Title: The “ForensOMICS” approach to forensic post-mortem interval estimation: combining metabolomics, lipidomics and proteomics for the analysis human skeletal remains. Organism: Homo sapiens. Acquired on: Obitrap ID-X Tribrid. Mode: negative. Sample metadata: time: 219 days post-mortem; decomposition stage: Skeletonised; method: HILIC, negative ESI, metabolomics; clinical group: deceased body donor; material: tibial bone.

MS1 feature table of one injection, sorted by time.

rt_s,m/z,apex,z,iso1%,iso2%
461,880.661,3.1e4,-,-,-
461,440.284,3.0e4,-,-,-
462,775.579,9.5e4,1,44,-
462,519.388,5.9e4,1,49,-
462,605.476,4.4e4,1,54,-
462,843.566,4.4e4,1,62,-
462,972.713,4.3e4,1,70,-
462,609.555,1.2e5,1,46,-
462,598.427,9.6e4,1,40,-
462,938.660,5.8e4,1,61,-
462,798.424,5.3e4,-,-,-
462,723.532,4.5e4,1,60,-
462,878.552,4.1e4,-,-,-
462,700.492,3.7e4,-,-,-
462,690.389,3.3e4,-,-,-
462,749.577,3.2e4,-,-,-
462,488.891,2.9e4,-,-,-
463,977.637,1.4e5,1,65,26
463,536.505,8.8e4,1,38,-
463,694.490,7.3e4,-,-,-
463,729.552,5.0e4,-,-,-
464,1003.653,8.1e4,1,61,-
464,595.485,7.6e4,1,36,-
464,648.485,7.4e4,1,39,-
464,1120.017,4.8e4,1,72,-
464,1033.624,4.4e4,1,57,-
464,814.569,4.2e4,-,-,-
464,690.532,3.1e4,-,-,-
464,718.482,2.7e4,-,-,-
464,818.588,1.3e5,1,53,-
464,1109.988,1.3e5,1,77,64
464,616.428,1.0e5,1,40,79
464,676.516,1.0e5,1,50,-
464,762.562,6.1e4,-,-,-
464,619.524,6.0e4,-,-,-
464,840.569,4.8e4,-,-,-
464,634.470,3.4e4,-,-,-
464,1045.625,3.3e4,-,-,-
464,586.499,3.0e4,-,-,-
464,790.402,3.0e4,-,-,-
